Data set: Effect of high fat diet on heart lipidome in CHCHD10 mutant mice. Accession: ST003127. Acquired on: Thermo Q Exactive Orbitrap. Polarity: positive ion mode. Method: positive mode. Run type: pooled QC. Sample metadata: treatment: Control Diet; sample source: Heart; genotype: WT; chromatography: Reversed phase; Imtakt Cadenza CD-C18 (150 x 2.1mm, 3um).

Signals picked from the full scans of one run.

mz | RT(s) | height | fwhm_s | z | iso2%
634.575 | 1269 | 6.6e5 | 13 | - | -
680.701 | 1269 | 6.1e5 | 7 | - | -
624.641 | 1271 | 6.5e6 | 11 | 1 | 10
876.682 | 1271 | 2.1e6 | 12 | 1 | -
852.682 | 1271 | 1.8e6 | 11 | 1 | -
838.682 | 1271 | 1.6e6 | 12 | - | -
764.640 | 1271 | 1.4e6 | 19 | 1 | -
281.294 | 1271 | 8.5e5 | 8 | - | -
1121.996 | 1271 | 5.7e5 | 12 | - | -
803.576 | 1271 | 5.3e5 | 13 | - | -
618.544 | 1271 | 4.9e5 | 11 | - | -
588.571 | 1272 | 9.0e6 | 9 | 1 | 8
565.603 | 1272 | 2.7e6 | 9 | 1 | -
610.627 | 1272 | 2.7e6 | 11 | 1 | -
1171.139 | 1272 | 1.8e6 | 8 | 1 | 30
1136.800 | 1272 | 1.1e6 | 9 | 1 | -
738.601 | 1272 | 1.1e6 | 11 | 1 | -
752.650 | 1272 | 9.4e5 | 11 | 1 | -
1193.121 | 1272 | 8.3e5 | 5 | 1 | -
826.571 | 1272 | 6.1e5 | 21 | - | -
728.639 | 1272 | 5.2e5 | 13 | - | -
849.640 | 1272 | 5.2e5 | 7 | - | -
874.731 | 1272 | 4.7e5 | 4 | - | -
830.661 | 1273 | 6.5e6 | 15 | 1 | 91
810.683 | 1273 | 5.1e6 | 9 | 1 | -
628.563 | 1273 | 4.2e6 | 9 | 1 | 10
804.646 | 1273 | 3.0e6 | 9 | 1 | -
792.667 | 1273 | 1.5e6 | 8 | 1 | -
387.289 | 1273 | 9.1e5 | 7 | - | -
1158.783 | 1273 | 8.4e5 | 8 | 1 | -
744.588 | 1273 | 7.8e5 | 12 | 1 | -
755.656 | 1273 | 7.4e5 | 15 | - | -
832.582 | 1273 | 6.6e5 | 28 | - | -
880.675 | 1275 | 1.4e6 | 11 | 1 | -
849.679 | 1275 | 1.3e6 | 11 | 1 | -
811.663 | 1276 | 2.1e6 | 8 | 1 | -
728.594 | 1276 | 8.2e5 | 11 | - | -
806.646 | 1277 | 6.0e6 | 8 | 1 | 22
833.708 | 1277 | 5.0e6 | 11 | 1 | 18
858.635 | 1277 | 2.8e6 | 9 | 1 | 53
1010.749 | 1277 | 1.2e6 | 7 | 1 | -
822.622 | 1277 | 9.5e5 | 8 | - | -
908.641 | 1277 | 8.5e5 | 9 | 1 | -
855.692 | 1277 | 7.1e5 | 7 | - | -
958.805 | 1277 | 5.9e5 | 20 | - | -
604.602 | 1277 | 5.6e5 | 12 | - | -
724.607 | 1277 | 5.6e5 | 20 | - | -
922.768 | 1277 | 4.7e5 | 23 | - | -
784.665 | 1279 | 9.2e6 | 8 | 1 | 13
839.638 | 1279 | 4.9e6 | 8 | 1 | 24
766.653 | 1279 | 2.3e6 | 9 | 1 | -
774.636 | 1279 | 1.7e6 | 9 | 1 | -
822.672 | 1279 | 7.1e5 | 21 | - | -
891.654 | 1279 | 5.9e5 | 9 | - | -
944.708 | 1279 | 5.7e5 | 11 | - | -
932.789 | 1279 | 5.1e5 | 20 | - | -
881.622 | 1279 | 5.0e5 | 9 | - | -
658.579 | 1279 | 5.0e5 | 8 | - | -
652.550 | 1280 | 8.5e6 | 13 | 1 | -
754.654 | 1280 | 1.3e6 | 13 | - | -
780.668 | 1280 | 9.5e5 | 12 | 1 | -
676.586 | 1280 | 8.0e5 | 8 | 1 | -
743.704 | 1280 | 7.3e5 | 11 | 1 | -
657.506 | 1280 | 6.6e5 | 11 | - | -
882.689 | 1280 | 4.9e5 | 12 | - | -
898.651 | 1280 | 4.8e5 | 9 | - | -
673.478 | 1280 | 4.3e5 | 8 | - | -
714.602 | 1281 | 9.3e6 | 9 | 1 | 16
683.499 | 1281 | 8.4e6 | 11 | 1 | 21
678.565 | 1281 | 5.6e6 | 11 | 1 | 13
878.698 | 1281 | 3.8e6 | 9 | 1 | -
1186.016 | 1281 | 2.7e6 | 9 | 1 | 29
607.469 | 1281 | 2.3e6 | 9 | 1 | -
719.557 | 1281 | 1.5e6 | 11 | 1 | -
829.687 | 1281 | 1.4e6 | 7 | - | -
831.696 | 1281 | 7.9e5 | 12 | - | -
704.616 | 1281 | 7.9e5 | 7 | - | -
697.575 | 1281 | 6.7e5 | 9 | - | -
735.531 | 1281 | 6.4e5 | 5 | - | -
655.563 | 1281 | 6.4e5 | 7 | - | -
1160.000 | 1281 | 6.2e5 | 5 | - | -
854.602 | 1281 | 4.8e5 | 8 | - | -
729.689 | 1281 | 4.2e5 | 5 | - | -
591.495 | 1282 | 8.3e6 | 9 | 1 | 11
689.589 | 1282 | 7.8e6 | 11 | 1 | -
665.580 | 1282 | 4.0e6 | 8 | 1 | -
832.619 | 1282 | 2.9e6 | 11 | 1 | -
628.536 | 1282 | 1.2e6 | 8 | - | -
671.558 | 1282 | 1.2e6 | 11 | - | -
287.236 | 1282 | 8.4e5 | 9 | - | -
785.623 | 1282 | 5.1e5 | 9 | - | -
808.619 | 1284 | 8.8e6 | 9 | 1 | -
646.575 | 1284 | 2.8e6 | 8 | 1 | -
361.273 | 1284 | 2.0e6 | 9 | 1 | -
912.705 | 1284 | 1.8e6 | 11 | 1 | 45
569.514 | 1284 | 1.4e6 | 7 | - | -
672.590 | 1284 | 8.9e5 | 7 | - | -
651.531 | 1284 | 8.7e5 | 8 | - | -
654.602 | 1284 | 8.6e5 | 11 | - | -
856.676 | 1285 | 2.7e6 | 9 | 1 | -
725.395 | 1285 | 2.1e6 | 9 | 1 | -
852.683 | 1285 | 1.8e6 | 12 | 1 | -
798.633 | 1285 | 1.2e6 | 11 | - | -
670.536 | 1285 | 7.3e5 | 8 | - | -
895.683 | 1285 | 7.1e5 | 7 | - | -
631.556 | 1285 | 6.2e5 | 6 | - | -
1167.781 | 1285 | 5.0e5 | 16 | - | -
918.694 | 1287 | 3.6e6 | 9 | 1 | -
391.283 | 1287 | 1.5e6 | 184 | - | -
830.604 | 1287 | 1.1e6 | 13 | 1 | -
661.951 | 1287 | 5.5e5 | 8 | - | -
698.253 | 1288 | 9.2e6 | 11 | 1 | 49
680.618 | 1288 | 1.2e6 | 12 | 1 | -
473.398 | 1288 | 6.5e5 | 33 | - | -
711.512 | 1288 | 5.9e5 | 8 | - | -
704.581 | 1289 | 2.9e6 | 12 | 1 | 16
638.527 | 1289 | 1.1e6 | 9 | - | -
728.503 | 1289 | 7.0e5 | 10 | - | -
698.591 | 1289 | 4.3e5 | 9 | - | -
388.341 | 1291 | 1.4e6 | 187 | - | -
712.608 | 1291 | 6.5e5 | 20 | - | -
746.607 | 1292 | 6.2e6 | 9 | 1 | 18
629.549 | 1292 | 4.9e6 | 17 | 1 | -
854.697 | 1292 | 2.0e6 | 10 | 1 | -
365.304 | 1292 | 1.2e6 | 12 | - | -
644.558 | 1292 | 8.5e5 | 9 | - | -
700.586 | 1292 | 7.6e5 | 8 | - | -
598.559 | 1292 | 6.5e5 | 8 | - | -
751.561 | 1292 | 5.9e5 | 16 | - | -
856.618 | 1292 | 4.2e5 | 6 | - | -
685.516 | 1293 | 2.9e6 | 9 | 1 | 12
647.559 | 1293 | 2.8e6 | 9 | 1 | 12
558.560 | 1293 | 2.6e6 | 9 | 1 | -
746.640 | 1293 | 2.4e6 | 20 | 1 | 12
367.320 | 1293 | 2.0e6 | 9 | 1 | -
740.616 | 1293 | 1.4e6 | 10 | 1 | 38
920.707 | 1293 | 1.2e6 | 16 | - | -
996.731 | 1293 | 1.2e6 | 9 | 1 | -
1193.794 | 1293 | 6.1e5 | 16 | 1 | -
948.782 | 1293 | 4.5e5 | 10 | - | -
1185.071 | 1293 | 4.3e5 | 6 | - | -
668.594 | 1294 | 8.3e6 | 9 | 1 | 10
1188.155 | 1294 | 7.0e6 | 7 | 1 | 32
695.701 | 1294 | 6.8e6 | 9 | 1 | 16
337.273 | 1294 | 5.0e6 | 9 | 1 | -
632.537 | 1294 | 4.9e6 | 9 | 1 | 18
681.685 | 1294 | 4.9e6 | 9 | 1 | 12
638.616 | 1294 | 2.9e6 | 16 | 1 | -
652.634 | 1294 | 2.5e6 | 8 | 1 | 10
974.749 | 1294 | 2.5e6 | 10 | 1 | 28
810.635 | 1294 | 2.1e6 | 13 | 1 | -
834.636 | 1294 | 1.9e6 | 10 | 1 | -
747.732 | 1294 | 1.7e6 | 9 | 1 | -
667.666 | 1294 | 1.4e6 | 5 | 1 | -
552.571 | 1294 | 1.2e6 | 9 | 1 | -
781.668 | 1294 | 9.6e5 | 16 | 1 | -
264.268 | 1294 | 8.4e5 | 8 | - | -
772.656 | 1294 | 7.0e5 | 13 | - | -
690.648 | 1294 | 6.9e5 | 13 | 1 | -
774.659 | 1294 | 6.1e5 | 6 | - | -
1159.138 | 1294 | 5.5e5 | 5 | - | -
926.743 | 1294 | 4.4e5 | 8 | - | -
684.570 | 1296 | 1.3e6 | 11 | 1 | -
784.620 | 1296 | 1.3e6 | 22 | - | -
733.716 | 1296 | 1.0e6 | 9 | 1 | -
626.607 | 1296 | 8.7e5 | 12 | 1 | -
758.604 | 1297 | 7.4e6 | 11 | 1 | -
752.639 | 1297 | 1.5e6 | 18 | 1 | -
726.623 | 1297 | 1.3e6 | 12 | 1 | -
719.557 | 1297 | 1.1e6 | 8 | - | -
579.534 | 1297 | 8.1e5 | 7 | - | -
921.712 | 1297 | 6.9e5 | 15 | - | -
878.742 | 1297 | 5.1e5 | 30 | - | -
578.659 | 1298 | 6.8e6 | 11 | 1 | 10
732.588 | 1298 | 4.1e6 | 9 | 1 | -
707.701 | 1298 | 2.2e6 | 8 | 1 | -
866.659 | 1298 | 1.2e6 | 15 | 1 | -
584.576 | 1298 | 9.9e5 | 7 | - | -
693.685 | 1298 | 7.7e5 | 7 | 1 | -
754.569 | 1298 | 6.6e5 | 7 | - | -
863.696 | 1298 | 4.5e5 | 11 | - | -
894.693 | 1300 | 8.4e6 | 9 | 1 | 24
841.714 | 1300 | 6.8e6 | 11 | 1 | 17
714.602 | 1300 | 5.9e6 | 9 | 1 | -
579.581 | 1300 | 3.2e6 | 12 | 1 | -
721.717 | 1300 | 3.0e6 | 9 | 1 | 12
658.553 | 1300 | 2.4e6 | 9 | 1 | 29
693.542 | 1300 | 1.9e6 | 9 | 1 | -
664.632 | 1300 | 1.6e6 | 12 | 1 | -
743.704 | 1300 | 1.2e6 | 11 | 1 | -
680.701 | 1300 | 9.1e5 | 7 | - | -
905.761 | 1300 | 8.7e5 | 32 | - | -
709.515 | 1300 | 7.3e5 | 9 | - | -
803.699 | 1301 | 7.7e6 | 11 | 1 | 15
874.652 | 1301 | 3.4e6 | 12 | 1 | 49
678.650 | 1301 | 1.0e6 | 9 | 1 | -
774.634 | 1301 | 8.8e5 | 9 | 1 | -
825.680 | 1301 | 6.8e5 | 8 | - | -
1031.726 | 1301 | 4.5e5 | 12 | - | -
798.680 | 1302 | 3.7e6 | 8 | 1 | 14
1026.772 | 1302 | 2.6e6 | 9 | 1 | 25
830.706 | 1302 | 1.3e6 | 11 | 1 | -
575.503 | 1302 | 9.5e5 | 9 | - | -
793.614 | 1302 | 6.6e5 | 7 | 1 | -
905.668 | 1302 | 6.1e5 | 11 | 1 | -
1052.786 | 1302 | 5.8e5 | 16 | 1 | -
853.653 | 1304 | 6.6e6 | 10 | 1 | 19
768.627 | 1304 | 1.2e6 | 10 | 1 | -
838.182 | 1304 | 1.2e6 | 10 | - | -
780.665 | 1304 | 8.6e5 | 14 | - | -
779.657 | 1304 | 7.5e5 | 12 | - | -
760.619 | 1305 | 2.8e6 | 11 | 1 | -
1024.764 | 1305 | 1.7e6 | 11 | 1 | -
785.623 | 1305 | 6.9e5 | 19 | - | -
896.636 | 1305 | 5.9e5 | 22 | - | -
651.532 | 1305 | 5.3e5 | 13 | - | -
734.601 | 1305 | 4.9e5 | 16 | - | -
598.558 | 1306 | 8.3e5 | 10 | 1 | 46
790.669 | 1306 | 6.3e5 | 14 | - | -
1054.784 | 1306 | 5.3e5 | 17 | 1 | -
811.638 | 1306 | 4.5e5 | 15 | - | -
913.746 | 1306 | 4.4e5 | 10 | - | -
740.640 | 1308 | 3.3e6 | 10 | 1 | 15
922.659 | 1308 | 1.0e6 | 15 | 1 | 30
653.550 | 1308 | 7.2e5 | 18 | - | -
760.655 | 1308 | 5.5e5 | 11 | 1 | -
674.578 | 1308 | 5.3e5 | 15 | - | -
712.535 | 1308 | 4.9e5 | 14 | - | -
830.568 | 1308 | 4.4e5 | 13 | - | -
670.576 | 1309 | 4.4e6 | 8 | 1 | -
385.273 | 1309 | 1.8e6 | 10 | 1 | -
676.586 | 1309 | 1.4e6 | 8 | 1 | -
1076.790 | 1309 | 1.2e6 | 11 | 1 | -
930.774 | 1309 | 9.8e5 | 33 | - | -
675.531 | 1309 | 8.8e5 | 8 | 1 | -
892.674 | 1309 | 7.9e5 | 8 | 1 | -
467.373 | 1309 | 7.1e5 | 8 | - | -
745.596 | 1309 | 7.1e5 | 8 | - | -
580.638 | 1311 | 7.5e6 | 10 | 1 | 10
766.655 | 1311 | 7.0e6 | 10 | 1 | 16
652.587 | 1311 | 5.2e6 | 11 | 1 | 11
792.670 | 1311 | 4.5e6 | 11 | 1 | -
666.638 | 1311 | 3.8e6 | 9 | 1 | 11
626.571 | 1311 | 2.7e6 | 10 | 1 | 12
850.672 | 1311 | 1.8e6 | 9 | 1 | -
828.691 | 1311 | 1.8e6 | 10 | - | -
657.542 | 1311 | 1.6e6 | 11 | - | -
828.646 | 1311 | 1.3e6 | 10 | - | -
904.758 | 1311 | 1.3e6 | 34 | - | -
631.527 | 1311 | 1.2e6 | 7 | - | -
771.610 | 1311 | 1.1e6 | 11 | 1 | -
646.577 | 1311 | 8.9e5 | 13 | - | -
797.625 | 1311 | 7.7e5 | 11 | 1 | -
389.304 | 1311 | 6.8e5 | 14 | - | -
493.388 | 1311 | 6.7e5 | 10 | 1 | -
591.534 | 1311 | 6.2e5 | 9 | - | -
617.547 | 1311 | 5.3e5 | 7 | - | -
633.485 | 1311 | 4.6e5 | 10 | - | -
673.516 | 1311 | 4.2e5 | 10 | - | -
740.614 | 1312 | 2.2e6 | 9 | 1 | 22
810.681 | 1312 | 1.7e6 | 13 | 1 | -
688.620 | 1312 | 8.6e5 | 9 | 1 | -
745.569 | 1312 | 7.4e5 | 6 | - | -
596.597 | 1314 | 3.2e6 | 7 | 1 | -
784.664 | 1314 | 1.3e6 | 10 | 1 | 29
618.578 | 1314 | 4.3e5 | 7 | - | -
716.618 | 1315 | 7.6e6 | 10 | 1 | 15
852.646 | 1315 | 3.2e6 | 10 | - | -
802.631 | 1315 | 2.9e6 | 10 | 1 | 12
714.602 | 1315 | 2.7e6 | 8 | 1 | -
721.573 | 1315 | 2.2e6 | 9 | 1 | 13
711.531 | 1315 | 8.6e5 | 15 | - | -
719.558 | 1315 | 7.3e5 | 11 | 1 | -
704.581 | 1315 | 6.5e5 | 14 | 1 | -
876.726 | 1315 | 6.4e5 | 13 | 1 | -
931.777 | 1315 | 5.9e5 | 32 | - | -
824.613 | 1315 | 5.6e5 | 10 | 1 | -
737.547 | 1315 | 5.6e5 | 9 | 1 | -
699.589 | 1315 | 5.4e5 | 10 | 1 | -
730.598 | 1315 | 5.0e5 | 11 | - | -
630.579 | 1317 | 9.4e6 | 8 | 1 | 8
695.557 | 1317 | 3.5e6 | 14 | 1 | 14
832.675 | 1317 | 1.7e6 | 11 | 1 | -
695.700 | 1317 | 1.4e6 | 4 | 1 | -
677.547 | 1317 | 1.1e6 | 7 | 1 | -
660.628 | 1317 | 1.1e6 | 10 | 1 | -
678.602 | 1317 | 1.1e6 | 10 | 1 | -
572.575 | 1317 | 6.5e5 | 10 | - | -
637.557 | 1317 | 5.4e5 | 17 | - | -
640.623 | 1318 | 3.6e6 | 14 | 1 | -
672.592 | 1318 | 2.7e6 | 10 | 1 | -
858.692 | 1318 | 2.6e6 | 10 | 1 | 20
709.716 | 1318 | 1.6e6 | 8 | 1 | -
652.632 | 1318 | 8.4e5 | 7 | 1 | -
756.669 | 1318 | 6.1e5 | 10 | - | -
902.743 | 1319 | 1.6e6 | 17 | - | -
648.591 | 1319 | 1.2e6 | 8 | 1 | -
633.506 | 1319 | 1.1e6 | 10 | 1 | -
696.610 | 1319 | 9.6e5 | 11 | 1 | -
724.643 | 1319 | 8.4e5 | 10 | 1 | -
738.659 | 1319 | 8.3e5 | 10 | 1 | -
549.488 | 1319 | 7.5e5 | 10 | 1 | -
710.628 | 1319 | 6.7e5 | 10 | - | -
908.703 | 1319 | 6.2e5 | 10 | 1 | -
409.330 | 1319 | 4.9e5 | 12 | - | -
818.717 | 1321 | 5.9e6 | 10 | 1 | -
659.521 | 1321 | 3.7e6 | 11 | 1 | -
675.495 | 1321 | 1.4e6 | 11 | 1 | -
355.283 | 1321 | 6.4e5 | 10 | - | -
662.604 | 1321 | 6.1e5 | 14 | 1 | -
907.697 | 1321 | 5.6e5 | 14 | - | -
821.697 | 1321 | 5.6e5 | 8 | - | -
812.696 | 1322 | 9.6e6 | 8 | 1 | 13
834.677 | 1322 | 6.6e6 | 8 | 1 | 16
656.595 | 1322 | 6.3e6 | 11 | 1 | 11
794.685 | 1322 | 2.2e6 | 8 | 1 | 21
851.695 | 1322 | 1.7e6 | 10 | 1 | -
651.650 | 1322 | 1.7e6 | 10 | - | -
856.713 | 1322 | 1.3e6 | 12 | 1 | -
381.299 | 1322 | 1.0e6 | 10 | 1 | -
638.657 | 1322 | 8.5e5 | 8 | 1 | -
678.650 | 1322 | 6.9e5 | 11 | - | -
850.654 | 1322 | 5.6e5 | 5 | 1 | -
686.607 | 1322 | 4.3e5 | 8 | - | -
666.685 | 1323 | 5.0e6 | 8 | 1 | 10
1186.187 | 1323 | 3.5e6 | 6 | 1 | 38
652.672 | 1323 | 2.7e6 | 8 | 1 | 14
637.635 | 1323 | 1.6e6 | 7 | 1 | -
928.759 | 1323 | 1.1e6 | 15 | 1 | -
903.746 | 1323 | 1.0e6 | 15 | - | -
310.310 | 1323 | 1.0e6 | 10 | - | -
592.675 | 1325 | 9.0e6 | 10 | 1 | 10
764.674 | 1325 | 1.2e6 | 10 | 1 | -
736.643 | 1325 | 6.3e5 | 8 | 1 | -
884.707 | 1325 | 6.0e5 | 11 | - | -
361.273 | 1325 | 4.6e5 | 10 | - | -
1028.787 | 1326 | 7.0e6 | 8 | 1 | 33
685.536 | 1326 | 5.8e6 | 10 | 1 | 43
804.682 | 1326 | 5.7e6 | 10 | 1 | -
906.257 | 1326 | 4.4e6 | 7 | 1 | 64
577.518 | 1326 | 3.5e6 | 11 | 1 | -
1033.742 | 1326 | 2.7e6 | 8 | 1 | 24
711.552 | 1326 | 2.3e6 | 8 | 1 | -
701.510 | 1326 | 2.2e6 | 10 | 1 | -
742.633 | 1326 | 1.6e6 | 10 | - | -
575.503 | 1326 | 1.3e6 | 11 | 1 | -
597.599 | 1326 | 1.1e6 | 8 | - | -
750.658 | 1326 | 1.1e6 | 8 | 1 | -
722.629 | 1326 | 1.0e6 | 8 | 1 | -
727.526 | 1326 | 9.1e5 | 8 | - | -
1002.773 | 1326 | 7.5e5 | 7 | 1 | -
383.315 | 1326 | 6.7e5 | 14 | - | -
771.736 | 1326 | 5.7e5 | 8 | - | -
790.690 | 1326 | 4.7e5 | 10 | - | -
732.613 | 1328 | 1.9e6 | 14 | 1 | 15
407.315 | 1328 | 1.0e6 | 7 | 1 | -
993.751 | 1328 | 6.4e5 | 7 | 1 | -
774.674 | 1328 | 6.4e5 | 8 | - | -
885.712 | 1328 | 6.1e5 | 11 | 1 | -
838.619 | 1328 | 5.7e5 | 10 | - | -
684.649 | 1328 | 4.6e5 | 15 | - | -
880.710 | 1328 | 4.3e5 | 8 | - | -
631.565 | 1329 | 8.9e6 | 10 | 1 | 13
579.534 | 1329 | 8.0e6 | 9 | 1 | -
367.320 | 1329 | 5.9e6 | 10 | 1 | -
619.526 | 1329 | 5.3e6 | 7 | 1 | -
313.273 | 1329 | 4.3e6 | 11 | 1 | -
649.575 | 1329 | 2.4e6 | 10 | 1 | 12
635.500 | 1329 | 1.1e6 | 8 | 1 | -
911.730 | 1329 | 1.1e6 | 12 | 1 | -
774.355 | 1329 | 1.1e6 | 5 | - | -
597.544 | 1329 | 7.5e5 | 8 | - | -
937.743 | 1329 | 6.4e5 | 12 | 1 | -
1016.802 | 1329 | 6.3e5 | 5 | - | -
871.737 | 1329 | 5.5e5 | 15 | - | -
1078.798 | 1329 | 5.1e5 | 11 | - | -
1047.810 | 1329 | 4.9e5 | 7 | 1 | -
994.820 | 1330 | 3.8e6 | 11 | 1 | 26
661.516 | 1330 | 3.8e6 | 8 | 1 | 13
623.561 | 1330 | 3.5e6 | 9 | 1 | -
753.427 | 1330 | 2.6e6 | 9 | 1 | -
1056.800 | 1330 | 1.0e6 | 14 | 1 | -
1052.762 | 1330 | 5.3e5 | 7 | - | -
1095.939 | 1330 | 4.8e5 | 9 | 1 | -
730.518 | 1330 | 4.3e5 | 5 | - | -
674.606 | 1332 | 8.8e5 | 8 | - | -
749.748 | 1333 | 5.6e6 | 12 | 1 | 14
581.551 | 1333 | 2.6e6 | 9 | 1 | -
563.539 | 1333 | 2.3e6 | 8 | 1 | -
686.585 | 1333 | 2.0e6 | 8 | 1 | -
706.680 | 1333 | 1.6e6 | 12 | 1 | -
697.573 | 1333 | 1.6e6 | 8 | 1 | -
816.647 | 1333 | 8.6e5 | 11 | 1 | -
894.691 | 1333 | 6.5e5 | 13 | 1 | -
338.341 | 1333 | 6.1e5 | 46 | - | -
1059.757 | 1333 | 5.0e5 | 12 | - | -
682.632 | 1333 | 4.4e5 | 7 | - | -
735.732 | 1334 | 3.4e6 | 13 | 1 | -
692.663 | 1334 | 2.4e6 | 12 | 1 | -
786.637 | 1334 | 1.6e6 | 16 | 1 | -
